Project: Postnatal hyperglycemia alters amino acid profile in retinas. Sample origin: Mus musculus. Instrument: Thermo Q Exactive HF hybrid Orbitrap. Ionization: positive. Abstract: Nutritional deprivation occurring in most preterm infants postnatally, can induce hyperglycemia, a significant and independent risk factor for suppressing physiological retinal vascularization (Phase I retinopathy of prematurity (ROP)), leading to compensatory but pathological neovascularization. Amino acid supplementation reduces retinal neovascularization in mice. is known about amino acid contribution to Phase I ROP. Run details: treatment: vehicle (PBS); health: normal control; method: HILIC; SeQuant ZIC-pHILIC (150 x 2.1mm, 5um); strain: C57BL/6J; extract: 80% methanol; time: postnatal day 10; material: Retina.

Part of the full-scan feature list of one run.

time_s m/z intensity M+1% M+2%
1394 268.8932 1.3e5 - -
1395 204.9130 5.0e4 - -
1395 186.9440 3.3e4 - -
1399 226.9043 3.6e4 - -
1416 181.9389 3.5e4 23 33
1427 374.8577 3.8e4 - -
1430 270.8846 3.5e4 - -
1435 308.8857 6.1e4 - -
1435 250.0508 4.9e4 - -
1439 128.9271 3.5e4 - -
1455 74.0720 8.9e4 - -
1456 537.8743 4.8e4 - -
1458 128.9793 1.3e5 - -
1459 128.9267 1.8e5 - -
1462 621.8568 1.2e5 - -
1462 873.8042 4.2e4 - -
1463 128.9799 3.4e5 - -
1465 168.9852 6.4e4 - -
1467 256.0585 9.2e4 - -
1467 128.9252 5.6e4 - -
1469 212.0324 9.7e4 - -
1469 758.8214 6.7e4 - -
1469 128.8734 6.4e4 - -
1469 129.0069 3.8e4 - -
1470 705.8393 9.3e4 - -
1470 168.9052 8.3e4 - -
1470 747.8304 8.2e4 - -
1470 674.8389 8.1e4 - -
1470 789.8216 6.7e4 18 -
1470 508.8467 6.4e4 - -
1470 140.9714 5.6e4 - -
1470 968.7777 5.3e4 23 -
1470 592.8292 4.8e4 - -
1470 926.7865 4.8e4 - -
1470 685.8299 4.6e4 - -
1470 234.8509 4.0e4 - -
1470 862.8129 3.7e4 - -
1470 614.8113 3.5e4 - -
1470 822.7946 3.2e4 - -
1472 486.8646 2.0e5 8 -
1472 169.9798 1.2e5 - -
1472 486.8387 8.5e4 - -
1472 643.8387 5.4e4 - -
1472 853.7944 4.7e4 - -
1472 676.8116 4.1e4 - -
1472 738.8123 3.9e4 - -
1472 946.7956 3.6e4 - -
1472 559.8561 3.3e4 - -
1472 698.7934 3.3e4 - -
1472 506.8736 3.3e4 - -
1473 402.8821 4.1e5 5 3
1473 252.9279 3.4e5 - -
1473 464.8827 3.2e5 7 -
1473 442.9006 3.2e5 6 4
1473 234.0768 2.9e5 - -
1473 147.9980 2.9e5 - -
1473 380.8742 2.8e5 4 -
1473 548.8652 2.7e5 9 6
1473 610.8656 2.4e5 12 6
1473 632.8477 2.1e5 - -
1473 446.8460 1.8e5 - -
1473 424.8640 1.7e5 - -
1473 716.8301 1.7e5 12 -
1473 104.0087 1.7e5 - -
1473 694.8480 1.6e5 - -
1473 314.9023 1.2e5 - -
1473 800.8127 1.1e5 17 -
1473 663.8480 1.1e5 - -
1473 570.8473 1.1e5 - -
1473 778.8307 8.2e4 15 -
1473 884.7949 7.6e4 22 -
1473 579.8654 7.4e4 - -
1473 552.8105 7.3e4 - -
1473 842.8035 6.0e4 - -
1473 590.8567 5.8e4 - -
1473 601.8476 5.0e4 - -
1473 530.8287 4.9e4 - -
1473 209.9722 4.2e4 - -
1473 957.7856 4.1e4 - -
1473 769.8124 4.0e4 - -
1473 354.8948 3.7e4 - -
1473 906.7771 3.3e4 - -
1473 658.7752 3.3e4 - -
1473 420.8668 3.3e4 - -
1473 636.7931 3.3e4 - -
1474 190.9536 9.0e4 - -
1474 654.8297 7.3e4 - -
1474 166.9747 4.2e4 - -
1474 915.7950 4.1e4 36 -
1474 727.8211 3.8e4 - -
1474 276.9141 3.7e4 - -
1474 296.0511 3.4e4 - -
1475 128.9787 1.7e5 - -
1475 128.9001 4.1e4 - -
1477 275.9133 4.5e4 - -
1478 831.8128 5.0e4 - -
1478 811.8035 3.9e4 - -
1480 895.7857 3.2e4 - -
1483 128.9799 3.0e5 - -
1488 629.8438 3.4e4 - -
1490 128.9801 8.9e4 - -
1492 732.8043 3.4e4 - -
1494 334.8737 1.1e5 - -
1494 356.8556 7.1e4 - -
1494 228.9096 5.4e4 - -
1494 480.8568 4.7e4 - -
1494 564.8397 4.6e4 - -
1494 648.8220 4.6e4 - -
1494 396.8484 4.4e4 - -
1494 418.8561 3.9e4 - -
1494 458.8748 3.6e4 - -
1495 250.8915 3.4e5 - -
1495 290.8839 1.6e5 - -
1495 312.8918 1.3e5 - -
1495 396.8743 8.5e4 - -
1495 542.8575 8.3e4 - -
1495 374.8923 4.1e4 - -
1495 580.8136 3.4e4 - -
1497 558.8315 5.5e4 - -
1497 372.8298 4.9e4 - -
1497 290.9099 3.9e4 - -
1498 306.8579 1.0e5 - -
1498 328.8657 8.7e4 - -
1498 350.8477 7.7e4 - -
1498 412.8483 5.7e4 - -
1498 268.8635 3.4e4 - -
1498 474.8489 3.2e4 - -
1500 266.8654 2.4e5 - -
1500 244.8835 5.3e4 - -
1500 574.8056 4.7e4 - -
1500 306.8838 4.1e4 - -
1500 388.8037 3.4e4 - -
1501 200.8937 4.1e5 - -
1501 84.9119 2.4e5 - -
1501 322.8318 6.2e4 - -
1501 590.7796 5.8e4 - -
1501 428.8223 5.7e4 - -
1501 366.8217 4.4e4 - -
1501 202.8918 4.2e4 - -
1501 490.8231 3.3e4 - -
1501 612.7612 3.2e4 - -
1502 282.8393 2.2e5 - -
1502 122.9457 1.7e5 - -
1502 80.9544 1.1e5 - -
1502 86.9093 9.4e4 - -
1502 344.8398 9.3e4 - -
1502 338.8057 4.8e4 - -
1502 606.7534 4.7e4 - -
1502 382.7956 4.7e4 - -
1502 506.7970 4.2e4 - -
1502 406.8402 3.6e4 - -
1502 284.8373 3.6e4 - -
1504 444.7962 5.5e4 - -
1504 644.7096 3.5e4 - -
1511 176.8321 1.2e5 - -
1512 160.8641 3.2e4 - -
1515 198.9225 1.1e5 - -
1515 522.7707 8.1e4 - -
1515 94.9803 3.5e4 - -
1517 94.9135 3.0e5 - -
1517 260.8572 1.9e5 - -
1517 176.9187 1.8e5 - -
1517 288.0064 9.5e4 - -
1517 624.7251 3.9e4 - -
1517 277.0945 3.4e4 - -
1518 298.8131 3.1e5 - -
1518 176.9160 1.3e5 - -
1518 324.8557 3.2e4 - -
1520 94.9462 1.4e5 - -
1520 422.8139 7.5e4 - -
1520 96.9107 5.8e4 - -
1520 262.8553 4.0e4 - -
1521 360.8134 1.6e5 - -
1521 98.9263 1.5e5 - -
1521 322.8575 1.2e5 - -
1521 576.7005 1.2e5 19 54
1521 194.8766 9.6e4 - -
1521 460.7699 9.1e4 - -
1521 218.8656 9.0e4 - -
1521 178.8296 6.9e4 - -
1521 776.6129 5.6e4 - -
1521 362.8115 5.3e4 - -
1521 172.9194 4.0e4 - -
1521 876.5689 3.6e4 60 96
1523 638.7009 3.9e5 8 48
1523 414.7433 2.5e5 5 50
1523 738.6572 1.5e5 19 55
1523 676.6571 1.3e5 21 60
1523 240.8733 1.0e5 - -
1523 300.8112 9.2e4 - -
1523 81.9885 8.9e4 - -
1523 622.7271 8.1e4 - -
1523 838.6133 6.8e4 - -
1523 342.8277 6.6e4 - -
1523 514.6999 6.1e4 - -
1523 354.7794 5.8e4 - -
1523 398.7694 5.7e4 - -
1523 840.6117 5.2e4 - -
1523 442.7838 4.7e4 - -
1523 642.6965 4.6e4 - -
1523 778.6116 3.8e4 - -
1523 480.7394 3.7e4 - -
1523 614.6565 3.4e4 - -
1523 454.6969 3.2e4 - -
1524 370.7534 2.4e5 - -
1524 140.9174 2.3e5 - -
1524 250.8429 7.3e4 - -
1524 452.6991 6.9e4 - -
1524 318.7832 6.1e4 - -
1524 375.2140 4.9e4 25 -
1524 332.7885 3.9e4 - -
1524 516.6979 3.2e4 - -
1525 243.9803 1.8e5 - -
1525 178.9159 7.0e4 - -
1525 236.8375 4.4e4 - -
1527 94.9468 3.4e5 - -
1527 94.9135 3.1e5 - -
1527 94.9139 2.4e5 - -
1527 372.7516 1.1e5 - -
1527 380.7836 6.7e4 - -
1527 96.9452 5.5e4 - -
1527 552.6558 3.6e4 - -
1527 340.8357 3.2e4 - -
1528 277.8345 5.0e4 - -
1528 180.8774 3.7e4 - -
1528 542.7399 3.4e4 - -
1529 178.8308 6.1e4 - -
1530 178.8785 1.2e5 - -
1532 94.9132 3.1e5 - -
1532 252.0492 5.7e4 - -
1537 94.9135 1.5e5 - -
1537 153.9576 4.1e4 - -
1542 94.9138 1.1e5 - -
1549 94.9465 5.2e4 - -
1549 660.6833 3.5e4 24 -
1550 560.7266 3.3e4 25 42
1555 606.7535 4.4e4 - -
1555 382.7957 3.7e4 - -
1558 444.7963 3.7e4 - -
1558 338.8059 3.2e4 - -
1560 282.8395 1.3e5 - -
1560 344.8399 6.0e4 - -
1561 234.8694 6.2e4 - -
1561 322.8320 3.6e4 - -
1562 200.8939 2.0e5 - -
1564 266.8656 1.0e5 - -
1564 328.8659 4.7e4 - -
1565 300.8412 3.4e4 - -
1568 178.9030 5.9e4 - -
1571 306.8580 3.3e4 - -
1572 218.8955 9.3e4 - -
1572 146.9256 6.2e4 - -
1572 209.0687 3.5e4 - -
1573 184.9200 1.8e5 - -
1575 250.8916 1.0e5 - -
1575 284.8672 4.5e4 - -
1575 312.8920 4.4e4 - -
1576 290.8841 4.2e4 - -
